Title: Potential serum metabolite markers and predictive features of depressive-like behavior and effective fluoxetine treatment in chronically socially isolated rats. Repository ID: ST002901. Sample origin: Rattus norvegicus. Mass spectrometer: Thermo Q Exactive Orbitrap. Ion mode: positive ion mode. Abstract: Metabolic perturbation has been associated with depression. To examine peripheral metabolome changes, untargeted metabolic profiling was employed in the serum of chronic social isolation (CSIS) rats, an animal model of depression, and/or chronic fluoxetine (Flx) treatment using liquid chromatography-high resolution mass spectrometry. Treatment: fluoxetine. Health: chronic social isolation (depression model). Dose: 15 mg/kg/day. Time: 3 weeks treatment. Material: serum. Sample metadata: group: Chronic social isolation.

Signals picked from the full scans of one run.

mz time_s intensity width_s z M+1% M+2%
226.143 139 1.1e5 17 - - -
564.357 139 9.2e4 17 - - -
182.985 139 7.4e4 53 - - -
83.040 139 6.2e4 66 - - -
236.083 139 3.8e4 17 - - -
86.096 142 5.6e5 17 - - -
88.039 142 5.6e5 90 - - -
74.096 142 5.5e5 72 1 5 -
130.086 142 3.7e5 148 - - -
160.096 142 1.8e5 10 - - -
102.091 142 1.7e5 79 - - -
239.148 142 1.3e5 13 - - -
145.097 142 1.2e5 10 - - -
134.081 142 1.2e5 13 - - -
256.175 142 1.2e5 10 - - -
88.112 142 1.1e5 20 - - -
66.034 142 9.7e4 99 - - -
118.122 142 9.6e4 17 - - -
151.096 142 5.3e4 36 - - -
108.081 142 4.7e4 59 - - -
133.064 142 2.7e4 30 - - -
250.093 145 1.5e6 13 - - -
267.115 145 7.3e5 13 1 17 -
231.133 145 6.9e5 10 - - -
90.055 145 4.5e5 27 - - -
125.071 145 2.9e5 13 - - -
195.076 145 2.7e5 10 - - -
440.193 145 1.7e5 13 - - -
282.119 145 1.6e5 10 - - -
370.367 145 1.3e5 27 - - -
269.149 145 1.1e5 10 - - -
439.276 145 1.0e5 13 - - -
209.092 145 9.1e4 20 - - -
248.113 145 8.6e4 10 - - -
111.055 145 6.1e4 33 - - -
287.159 145 5.7e4 10 - - -
278.159 145 4.9e4 26 - - -
322.131 145 4.9e4 36 - - -
141.113 145 4.6e4 89 - - -
151.075 145 2.6e4 20 - - -
876.556 145 2.5e4 27 - - -
196.096 145 2.4e4 33 - - -
274.164 145 2.2e4 20 - - -
116.070 149 1.5e6 20 1 5 -
217.118 149 1.1e6 13 - - -
110.060 149 1.0e6 13 - - -
146.081 149 7.3e5 13 - - -
261.144 149 6.6e5 13 1 12 -
198.076 149 5.2e5 33 1 10 -
167.073 149 3.3e5 13 - - -
238.107 149 2.4e5 13 - - -
212.102 149 2.2e5 10 - - -
207.043 149 1.9e5 17 - - -
510.269 149 1.7e5 10 - - -
351.016 149 1.6e5 13 - - -
112.075 149 1.2e5 13 - - -
175.107 149 1.1e5 10 - - -
223.144 149 1.1e5 10 - - -
199.107 149 8.2e4 10 - - -
283.126 149 7.7e4 10 - - -
157.097 149 7.4e4 13 - - -
292.084 149 7.1e4 13 - - -
189.123 149 6.6e4 13 - - -
169.097 149 5.9e4 16 - - -
100.039 149 4.3e4 43 - - -
200.091 149 3.9e4 13 - - -
172.096 149 3.9e4 17 - - -
243.133 149 3.8e4 23 - - -
178.086 149 2.6e4 17 - - -
301.118 149 2.0e4 23 - - -
281.149 152 5.1e5 13 1 16 -
83.058 152 4.3e5 13 - - -
264.143 152 2.4e5 30 1 15 -
180.088 152 1.9e5 10 - - -
96.044 152 1.4e5 13 - - -
162.076 152 1.3e5 16 - - -
482.329 152 1.3e5 13 - - -
608.384 152 8.8e4 17 - - -
226.107 152 7.9e4 30 - - -
202.107 152 7.9e4 13 - - -
119.060 152 7.3e4 17 - - -
229.118 152 6.7e4 26 - - -
186.076 152 5.5e4 26 - - -
627.533 152 5.4e4 26 1 57 -
126.055 152 5.4e4 26 - - -
236.058 152 5.0e4 23 - - -
132.044 152 2.7e4 26 - - -
148.112 152 2.7e4 13 - - -
430.375 152 2.3e4 23 - - -
86.060 155 1.3e6 10 - - -
307.074 155 4.4e5 13 1 18 -
168.077 155 1.6e5 13 - - -
267.097 155 1.4e5 16 - - -
112.050 155 1.2e5 26 - - -
161.092 155 1.1e5 10 - - -
245.113 155 8.6e4 13 - - -
126.066 155 8.5e4 13 - - -
250.147 155 6.1e4 13 - - -
220.081 155 5.1e4 13 - - -
183.076 155 4.6e4 13 - - -
375.246 155 4.2e4 13 - - -
260.149 155 3.8e4 26 - - -
223.063 155 2.3e4 17 - - -
113.034 159 1.5e5 16 - - -
140.070 159 1.3e5 23 - - -
626.461 159 1.0e5 13 - - -
85.040 159 4.5e4 16 - - -
215.102 159 2.9e4 23 - - -
132.048 162 6.4e5 13 - - -
108.048 162 4.6e5 13 - - -
598.430 162 4.2e5 16 1 34 -
90.037 162 3.9e5 13 - - -
172.040 162 2.9e5 13 - - -
210.148 162 2.1e5 16 - - -
373.134 162 1.9e5 13 - - -
206.102 162 1.9e5 26 - - -
601.264 162 1.3e5 10 - - -
244.117 162 1.1e5 36 - - -
250.128 162 8.7e4 23 - - -
278.122 162 8.5e4 13 - - -
212.149 162 7.7e4 20 - - -
223.117 162 7.5e4 13 - - -
188.091 162 5.6e4 30 - - -
151.055 162 5.4e4 13 - - -
97.039 162 4.0e4 23 - - -
204.123 162 3.7e4 20 - - -
151.086 162 2.5e4 20 - - -
68.050 162 2.3e4 26 - - -
887.559 162 2.1e4 23 - - -
129.066 165 1.3e6 13 - - -
245.094 165 4.0e5 13 1 13 -
255.133 165 3.9e5 13 - - -
147.055 165 3.3e5 13 - - -
127.039 165 3.2e5 13 - - -
181.097 165 2.2e5 13 - - -
402.130 165 1.9e5 13 - - -
240.078 165 1.9e5 30 - - -
228.195 165 1.5e5 33 - - -
247.074 165 1.3e5 13 - - -
87.055 165 1.1e5 13 - - -
142.086 165 7.8e4 13 - - -
255.112 165 7.7e4 13 - - -
242.075 165 6.4e4 30 - - -
182.081 165 6.0e4 13 - - -
227.102 165 5.9e4 13 - - -
480.212 165 5.7e4 13 - - -
83.070 165 5.4e4 43 - - -
404.127 165 5.3e4 13 - - -
267.171 165 4.1e4 40 - - -
136.075 165 4.0e4 13 - - -
143.081 165 3.4e4 30 - - -
122.084 165 2.3e4 26 - - -
169.086 165 2.1e4 17 - - -
118.086 169 6.5e5 140 - - -
400.115 169 6.0e5 13 - - -
171.084 169 3.5e5 16 - - -
144.065 169 3.3e5 23 - - -
208.096 169 2.5e5 20 - - -
204.086 169 1.9e5 16 - - -
176.091 169 1.9e5 13 - - -
402.111 169 1.9e5 13 - - -
124.075 169 1.9e5 13 - - -
570.398 169 1.5e5 13 - - -
173.085 169 1.4e5 13 - - -
301.175 169 1.4e5 13 - - -
174.076 169 8.9e4 16 - - -
152.070 169 8.5e4 30 - - -
220.118 169 6.3e4 13 - - -
83.066 169 4.5e4 36 - - -
191.117 169 4.2e4 16 - - -
129.102 169 3.6e4 13 - - -
272.185 169 3.5e4 13 - - -
232.117 169 2.8e4 20 - - -
167.081 169 2.6e4 33 - - -
104.107 172 1.1e6 13 - - -
166.049 172 1.0e6 32 - - -
414.130 172 9.0e5 16 1 23 37
195.112 172 8.5e5 13 - - -
146.060 172 2.9e5 13 - - -
148.039 172 2.8e5 13 - - -
213.123 172 2.6e5 10 - - -
170.117 172 2.3e5 20 - - -
273.144 172 2.2e5 13 - - -
154.086 172 1.4e5 13 - - -
168.065 172 1.3e5 23 - - -
368.424 172 7.3e4 26 - - -
652.408 172 6.2e4 16 - - -
80.049 172 5.6e4 36 - - -
83.071 172 5.2e4 26 - - -
130.050 175 1.2e6 16 - - -
148.075 175 8.4e5 16 - - -
430.294 175 5.0e5 13 - - -
412.283 175 4.6e5 13 1 30 -
448.304 175 3.9e5 13 - - -
171.076 175 2.2e5 13 - - -
175.107 175 2.2e5 10 - - -
199.107 175 1.4e5 10 - - -
70.065 175 1.2e5 20 - - -
83.040 175 6.7e4 13 - - -
454.209 179 1.4e6 16 - - -
